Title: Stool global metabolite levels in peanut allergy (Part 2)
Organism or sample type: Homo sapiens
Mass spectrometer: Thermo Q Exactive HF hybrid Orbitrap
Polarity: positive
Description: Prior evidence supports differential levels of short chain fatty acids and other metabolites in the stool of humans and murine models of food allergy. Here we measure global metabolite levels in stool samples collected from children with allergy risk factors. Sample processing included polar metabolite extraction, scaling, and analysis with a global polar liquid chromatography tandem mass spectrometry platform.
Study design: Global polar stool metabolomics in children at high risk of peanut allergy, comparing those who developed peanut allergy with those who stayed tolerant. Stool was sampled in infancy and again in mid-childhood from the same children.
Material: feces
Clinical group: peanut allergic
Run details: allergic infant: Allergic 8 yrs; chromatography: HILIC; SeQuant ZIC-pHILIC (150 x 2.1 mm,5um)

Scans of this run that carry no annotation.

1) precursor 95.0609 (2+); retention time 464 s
```
(95.061 100)
(68.050 18)
(72.386 1)
(75.418 1)
(78.828 1)
(64.413 1)
(78.767 1)
(72.406 1)
(54.124 1)
(78.884 1)
(86.141 1)
(69.462 1)
(107.878 1)
(58.933 1)
(90.215 1)
(104.293 1)
(86.064 1)
```

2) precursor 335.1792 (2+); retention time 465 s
```
(204.087 100)
(186.076 33)
(84.045 20)
(114.055 7)
(132.102 6)
(68.050 6)
(130.050 5)
(86.097 5)
(142.050 4)
(112.076 3)
(94.066 2)
(299.125 2)
```

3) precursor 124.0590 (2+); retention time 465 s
```
(124.059 100)
(82.049 78)
(96.064 43)
(81.045 39)
(82.043 11)
(95.061 10)
(69.054 5)
(68.050 2)
```

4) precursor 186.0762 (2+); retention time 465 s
```
(186.074 100)
(84.045 50)
(122.060 41)
(142.050 32)
(87.056 29)
(130.050 28)
(138.055 26)
(114.055 24)
(168.064 23)
(68.050 22)
(140.082 19)
(158.093 16)
(140.070 12)
(115.050 11)
(150.055 10)
(112.076 9)
(96.045 6)
(109.053 6)
```

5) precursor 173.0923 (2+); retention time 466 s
```
(173.092 100)
(86.097 80)
(132.102 38)
(95.061 29)
(155.082 24)
(81.045 20)
(137.071 18)
(109.076 11)
(125.071 4)
(82.053 3)
(111.056 3)
(83.061 2)
(131.082 2)
(68.050 2)
(108.069 2)
```

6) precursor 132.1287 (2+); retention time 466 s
```
(86.097 100)
(58.066 77)
(59.074 56)
```

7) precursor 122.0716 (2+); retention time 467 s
```
(81.045 100)
(54.035 2)
(85.721 2)
```

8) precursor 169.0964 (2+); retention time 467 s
```
(152.071 100)
(134.060 34)
(169.097 19)
(79.055 3)
(124.076 2)
```

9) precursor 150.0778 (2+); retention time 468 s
```
(150.078 100)
(133.051 6)
(109.051 5)
(115.039 2)
(73.029 2)
(94.040 1)
(119.036 1)
(123.066 1)
(135.053 1)
(79.048 1)
(122.060 1)
(78.981 1)
```

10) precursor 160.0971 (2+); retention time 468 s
```
(160.097 100)
(142.086 58)
(87.045 26)
(98.097 11)
(74.061 10)
(124.076 6)
(83.074 5)
(70.066 5)
(100.076 4)
(69.034 4)
(114.091 4)
(98.061 2)
(96.081 2)
(58.066 2)
(72.082 2)
(56.050 2)
(78.472 2)
(78.454 1)
```

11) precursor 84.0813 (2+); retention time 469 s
```
(84.081 100)
(82.066 6)
(56.050 1)
```

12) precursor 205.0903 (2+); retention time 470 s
```
(187.080 100)
(205.090 25)
(84.045 17)
(85.048 15)
(143.053 15)
(131.054 12)
(130.050 8)
(115.059 6)
(68.050 6)
(141.074 5)
(69.054 5)
(142.050 5)
(169.069 4)
(114.055 4)
(113.080 3)
(95.069 2)
(159.085 2)
```

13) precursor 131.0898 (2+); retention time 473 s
```
(85.085 100)
(131.090 60)
(84.081 22)
```

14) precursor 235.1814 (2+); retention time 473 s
```
(86.097 100)
(235.181 46)
(58.066 6)
```

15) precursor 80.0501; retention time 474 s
```
(80.050 100)
(53.039 2)
```

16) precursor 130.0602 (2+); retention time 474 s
```
(84.081 100)
```

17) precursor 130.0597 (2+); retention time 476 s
```
(84.081 100)
(82.066 2)
```

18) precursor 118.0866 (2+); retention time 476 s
```
(72.082 100)
(118.087 67)
(58.066 8)
(59.074 6)
```

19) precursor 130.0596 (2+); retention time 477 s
```
(84.081 100)
(82.066 2)
```

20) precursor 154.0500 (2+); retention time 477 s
```
(154.050 100)
(126.055 32)
(80.050 5)
(53.039 5)
(108.044 4)
(112.040 4)
(92.050 3)
(109.053 2)
(136.039 2)
(110.060 1)
(78.955 1)
(75.631 1)
(86.294 1)
(82.502 1)
(75.724 1)
(79.026 1)
(78.915 1)
(72.513 1)
```

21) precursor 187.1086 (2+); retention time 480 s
```
(187.108 100)
(116.071 27)
(70.066 16)
(169.097 15)
(109.076 15)
(84.045 10)
(95.061 9)
(85.048 8)
(143.053 8)
(151.086 7)
(131.054 6)
(68.050 6)
(115.059 6)
(142.051 5)
(130.050 5)
(114.056 4)
(139.087 4)
(141.074 4)
```

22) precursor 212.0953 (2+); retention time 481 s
```
(212.095 100)
(163.060 4)
(58.066 4)
(72.081 3)
(123.011 3)
(145.049 3)
(91.040 2)
(90.092 2)
(85.029 2)
(166.032 2)
(127.039 1)
(61.029 1)
(88.076 1)
(59.050 1)
(97.029 1)
(168.069 1)
(194.080 1)
(112.022 1)
```

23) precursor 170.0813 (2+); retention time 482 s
```
(170.081 100)
(152.071 87)
(108.081 11)
(80.050 10)
(135.068 7)
(108.045 5)
(67.055 4)
(93.058 4)
(110.061 3)
(65.039 3)
(153.074 2)
(79.055 2)
(107.073 2)
(124.076 2)
```

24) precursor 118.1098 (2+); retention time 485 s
```
(72.082 100)
```

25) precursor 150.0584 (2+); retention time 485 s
```
(104.053 100)
(56.050 73)
(133.032 71)
(61.012 50)
(150.058 23)
(102.056 22)
(87.027 7)
(74.024 5)
(74.061 5)
(84.045 3)
```

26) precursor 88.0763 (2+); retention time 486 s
```
(88.076 100)
(70.066 27)
(68.050 1)
```

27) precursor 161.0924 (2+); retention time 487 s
```
(90.056 100)
(161.090 65)
(115.087 26)
(100.076 25)
(115.095 12)
(85.617 6)
(86.363 6)
(126.055 5)
(81.818 5)
(78.334 5)
(75.034 4)
(143.082 4)
(78.330 4)
(132.538 4)
(99.100 4)
(72.082 4)
(78.277 4)
(78.444 3)
```

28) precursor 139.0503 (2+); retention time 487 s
```
(139.050 100)
(92.111 82)
(121.040 53)
(93.045 32)
(95.061 12)
(74.087 11)
(66.035 4)
(68.050 2)
```

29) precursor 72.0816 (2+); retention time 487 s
```
(72.082 100)
(70.066 10)
(57.058 2)
(56.050 2)
```

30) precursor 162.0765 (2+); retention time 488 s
```
(144.066 100)
(126.055 87)
(84.045 70)
(116.071 55)
(98.061 43)
(130.050 30)
(162.077 29)
(56.050 17)
(116.107 14)
(145.050 12)
(144.102 9)
(62.061 5)
(70.066 5)
(55.019 4)
(102.055 4)
(55.055 4)
(101.024 3)
(98.097 3)
```

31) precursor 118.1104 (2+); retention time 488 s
```
(72.082 100)
```

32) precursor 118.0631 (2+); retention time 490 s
```
(72.082 100)
```

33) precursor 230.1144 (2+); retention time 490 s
```
(230.114 100)
(70.066 9)
(71.050 5)
(132.077 4)
(90.055 3)
(213.087 3)
(212.105 3)
(212.093 2)
(184.109 2)
(87.056 2)
(98.061 2)
(102.056 2)
(159.077 2)
(115.087 1)
(124.040 1)
(55.055 1)
(56.050 1)
(170.094 1)
```

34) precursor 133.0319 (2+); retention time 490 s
```
(87.100 100)
(87.027 86)
(133.032 59)
(61.012 54)
(86.097 21)
(70.074 13)
(85.029 12)
(85.011 6)
(58.996 6)
(105.001 5)
(57.034 5)
(105.037 4)
(69.071 4)
(74.991 4)
(75.027 4)
(53.039 4)
(72.003 3)
(77.006 3)
```

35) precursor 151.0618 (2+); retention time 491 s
```
(134.035 100)
(105.057 100)
(57.054 62)
(56.050 53)
(61.012 46)
(151.062 35)
(104.053 31)
(62.015 27)
(103.059 26)
(62.011 11)
(102.055 11)
(88.030 8)
(133.032 6)
(74.024 6)
(74.061 4)
(87.027 4)
(75.064 4)
(75.028 3)
```

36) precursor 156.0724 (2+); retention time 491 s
```
(109.064 100)
(60.057 79)
(138.049 68)
(63.018 49)
(156.072 24)
(107.066 22)
(91.040 7)
(78.068 6)
(110.072 5)
(77.028 5)
(89.055 2)
```

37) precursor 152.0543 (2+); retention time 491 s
```
(106.049 100)
(56.050 81)
(135.027 66)
(63.007 58)
(102.055 24)
(152.054 20)
(104.053 10)
(134.060 7)
(89.023 7)
(61.011 6)
(74.025 6)
(74.061 5)
(84.045 3)
(73.066 3)
(135.102 2)
```

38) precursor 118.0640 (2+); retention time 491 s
```
(72.082 100)
```

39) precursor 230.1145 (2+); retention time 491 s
```
(230.114 100)
(70.066 11)
(71.050 4)
(132.077 3)
(90.056 3)
(212.093 2)
(213.087 2)
(184.109 2)
(102.055 2)
(212.105 2)
(170.094 2)
(159.077 1)
(87.056 1)
(115.087 1)
(110.061 1)
(98.036 1)
(55.055 1)
(82.066 1)
```

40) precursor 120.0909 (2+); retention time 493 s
```
(72.082 100)
(120.091 30)
(74.088 16)
(73.085 13)
(74.082 3)
```

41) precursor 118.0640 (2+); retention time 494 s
```
(72.082 100)
```

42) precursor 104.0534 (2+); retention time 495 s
```
(61.012 100)
(56.050 37)
(86.061 2)
```

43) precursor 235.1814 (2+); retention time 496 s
```
(86.097 100)
(235.181 49)
(58.066 6)
(118.087 4)
```

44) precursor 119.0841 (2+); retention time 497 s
```
(73.085 100)
(72.082 28)
```

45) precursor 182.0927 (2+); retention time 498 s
```
(182.095 100)
(109.076 42)
(96.045 33)
(87.045 22)
(95.061 5)
(138.103 3)
(80.050 2)
(136.076 2)
(94.053 2)
(111.092 2)
(68.050 2)
(97.077 2)
(124.040 2)
(94.066 1)
```

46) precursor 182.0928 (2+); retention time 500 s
```
(182.094 100)
(109.077 42)
(96.045 19)
(87.045 13)
(95.061 6)
(138.102 3)
(80.050 2)
(97.077 2)
(94.053 2)
(68.050 2)
(111.092 1)
(136.076 1)
(124.040 1)
(96.069 1)
```

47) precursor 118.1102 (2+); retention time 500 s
```
(72.082 100)
```

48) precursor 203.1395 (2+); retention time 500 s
```
(84.081 100)
(140.107 98)
(203.139 44)
(157.134 21)
(116.071 9)
(130.086 7)
(70.066 5)
(60.045 3)
```

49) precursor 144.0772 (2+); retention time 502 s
```
(114.067 100)
(144.078 43)
(84.081 29)
(98.061 14)
(99.044 4)
(70.066 4)
(69.034 3)
(74.061 3)
(98.097 2)
```

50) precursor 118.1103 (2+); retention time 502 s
```
(72.082 100)
```

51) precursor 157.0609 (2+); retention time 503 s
```
(111.056 100)
(157.061 73)
(83.061 25)
(82.053 23)
```

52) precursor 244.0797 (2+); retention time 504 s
```
(244.079 100)
(226.070 14)
(130.050 11)
(97.029 5)
(112.051 4)
(84.045 3)
(180.066 3)
(226.118 1)
(69.034 1)
(68.050 1)
(162.055 1)
```

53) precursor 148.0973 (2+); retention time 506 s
```
(130.086 100)
(148.097 97)
(84.081 74)
(102.092 58)
(76.040 15)
(104.071 12)
(58.066 11)
(96.215 6)
(74.061 6)
(85.695 5)
(78.455 5)
(89.048 5)
(73.066 5)
(86.061 5)
(154.720 5)
(78.404 5)
(71.074 5)
(78.449 4)
```

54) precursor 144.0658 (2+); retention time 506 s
```
(114.066 100)
(144.065 44)
(84.081 23)
(98.061 16)
(99.044 8)
(69.034 7)
(126.056 5)
(98.097 5)
(70.066 4)
(81.034 4)
(72.082 4)
(72.045 3)
(74.061 3)
(83.050 2)
(55.055 2)
(55.019 2)
(109.029 2)
```

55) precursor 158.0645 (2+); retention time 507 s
```
(112.059 100)
(158.065 91)
(84.064 21)
(111.055 19)
(83.057 17)
(82.053 11)
(83.062 8)
(83.050 4)
(84.058 3)
(112.022 3)
(140.044 3)
(65.014 2)
```

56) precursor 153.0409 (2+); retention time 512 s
```
(153.041 100)
(110.035 32)
(55.030 5)
(128.046 4)
(136.014 4)
(82.041 4)
(81.009 2)
(83.025 1)
```

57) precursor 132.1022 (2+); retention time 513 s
```
(86.097 100)
(132.102 43)
(87.045 28)
(114.092 11)
(69.071 11)
(58.066 4)
```

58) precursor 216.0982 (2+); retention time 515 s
```
(216.098 100)
(74.061 14)
(56.050 8)
(189.069 7)
(111.092 7)
(87.056 6)
(81.058 4)
(112.022 4)
(114.038 4)
(158.027 4)
(141.048 3)
(140.017 3)
(198.087 3)
(70.066 3)
(156.089 3)
(116.071 3)
(185.039 2)
(128.040 2)
```

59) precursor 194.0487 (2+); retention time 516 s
```
(146.027 100)
(158.027 67)
(153.041 49)
(176.092 35)
(100.022 34)
(194.049 32)
(176.038 18)
(58.996 14)
(112.022 13)
(110.036 11)
(130.033 11)
(158.082 9)
(90.056 8)
(154.025 8)
(74.007 8)
(148.043 5)
(116.071 4)
(72.045 4)
```

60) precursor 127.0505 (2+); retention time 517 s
```
(81.045 100)
(127.050 31)
```

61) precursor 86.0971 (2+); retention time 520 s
```
(86.097 100)
(69.071 62)
(58.066 8)
(57.058 8)
(79.058 6)
(66.807 6)
(72.400 6)
(82.368 6)
(94.250 5)
(59.710 5)
(54.124 5)
(70.694 5)
(79.270 5)
(56.509 5)
(57.518 5)
(82.895 5)
```

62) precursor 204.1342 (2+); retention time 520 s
```
(138.055 100)
(126.055 55)
(144.066 52)
(168.066 25)
(96.045 25)
(84.045 23)
(186.076 23)
(98.061 13)
(204.134 10)
(60.045 9)
(97.029 7)
(69.034 5)
(109.029 5)
(80.050 4)
(127.039 4)
(81.034 4)
(68.050 3)
(70.066 3)
```

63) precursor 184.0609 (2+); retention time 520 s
```
(184.060 100)
(166.050 32)
(138.055 14)
(138.103 11)
(109.077 10)
(95.061 8)
(156.065 8)
(140.118 8)
(92.050 7)
(96.069 6)
(65.039 6)
(80.050 6)
(110.061 6)
(97.077 4)
(70.066 4)
(82.066 3)
(120.045 3)
(138.066 3)
```

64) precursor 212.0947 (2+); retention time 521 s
```
(212.095 100)
(87.045 5)
(58.066 5)
(126.055 4)
(108.045 4)
(194.081 4)
(72.082 3)
(90.092 3)
(123.011 3)
(88.076 1)
(59.050 1)
(168.068 1)
(80.050 1)
```

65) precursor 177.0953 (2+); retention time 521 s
```
(177.095 100)
(131.090 62)
(113.079 57)
(159.085 36)
(85.048 23)
(84.045 20)
(112.076 11)
(130.087 10)
(85.085 7)
(71.050 6)
(84.081 4)
(86.032 4)
(70.066 2)
(56.050 2)
(85.837 2)
(78.574 1)
(117.056 1)
(57.054 1)
```

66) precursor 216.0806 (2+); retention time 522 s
```
(216.080 100)
(74.061 56)
(186.087 39)
(162.055 30)
(56.050 27)
(111.092 25)
(87.056 20)
(189.070 20)
(134.060 20)
(71.061 17)
(114.037 17)
(79.055 16)
(112.022 16)
(107.050 16)
(198.075 15)
(81.058 14)
(180.065 13)
(158.027 13)
```

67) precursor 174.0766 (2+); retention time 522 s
```
(128.071 100)
(174.076 36)
(100.076 16)
(128.107 9)
(82.066 6)
(71.050 6)
(84.081 5)
(70.066 5)
(114.055 3)
(86.061 3)
(156.065 3)
```

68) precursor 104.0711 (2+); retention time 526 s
```
(58.066 100)
(104.071 28)
(86.061 4)
```

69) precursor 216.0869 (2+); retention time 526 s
```
(162.055 100)
(186.087 91)
(134.060 65)
(74.061 65)
(198.074 64)
(180.066 50)
(79.055 49)
(107.050 48)
(71.061 39)
(150.055 31)
(111.092 28)
(56.050 28)
(189.069 28)
(140.082 27)
(87.056 26)
(95.050 26)
(114.037 23)
(81.058 21)
```

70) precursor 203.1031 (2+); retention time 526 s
```
(203.103 100)
(185.092 73)
(70.066 43)
(116.071 39)
(88.040 28)
(132.065 23)
(84.081 22)
(140.107 20)
(157.097 20)
(143.118 19)
(126.092 17)
(167.082 16)
(114.092 15)
(112.076 12)
(60.045 12)
(86.061 11)
(114.055 10)
(95.061 9)
```

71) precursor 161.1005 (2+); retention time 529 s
```
(161.101 100)
(115.095 7)
(71.069 6)
(70.066 6)
(89.079 5)
(88.076 4)
(58.066 3)
(143.090 2)
(59.069 2)
(114.092 2)
(87.065 1)
(97.085 1)
(155.173 1)
(72.082 1)
(79.556 1)
(86.371 1)
(107.886 1)
(155.157 1)
```

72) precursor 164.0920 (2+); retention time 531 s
```
(164.092 100)
(118.087 87)
(146.081 77)
(100.076 71)
(128.071 24)
(100.025 23)
(86.061 17)
(56.050 16)
(82.066 15)
(104.071 11)
(118.036 10)
(74.061 10)
(75.045 10)
(72.082 6)
(72.045 4)
(79.508 4)
(76.205 4)
(76.140 4)
```

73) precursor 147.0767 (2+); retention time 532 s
```
(86.061 100)
(123.965 12)
(64.928 5)
(78.300 3)
(96.218 3)
(81.680 3)
(78.053 3)
(74.900 3)
(85.277 3)
(69.034 3)
(81.534 3)
(85.556 3)
(83.815 3)
(81.557 2)
(107.873 2)
(78.272 2)
(121.073 2)
(66.288 2)
```

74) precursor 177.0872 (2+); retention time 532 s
```
(131.090 100)
(113.079 90)
(159.085 60)
(85.048 35)
(84.045 29)
(130.086 20)
(112.076 18)
(71.050 13)
(85.085 10)
(70.066 8)
(85.029 5)
(56.050 5)
(117.055 4)
(84.082 4)
(57.054 3)
(86.033 3)
(160.061 3)
(134.081 2)
```
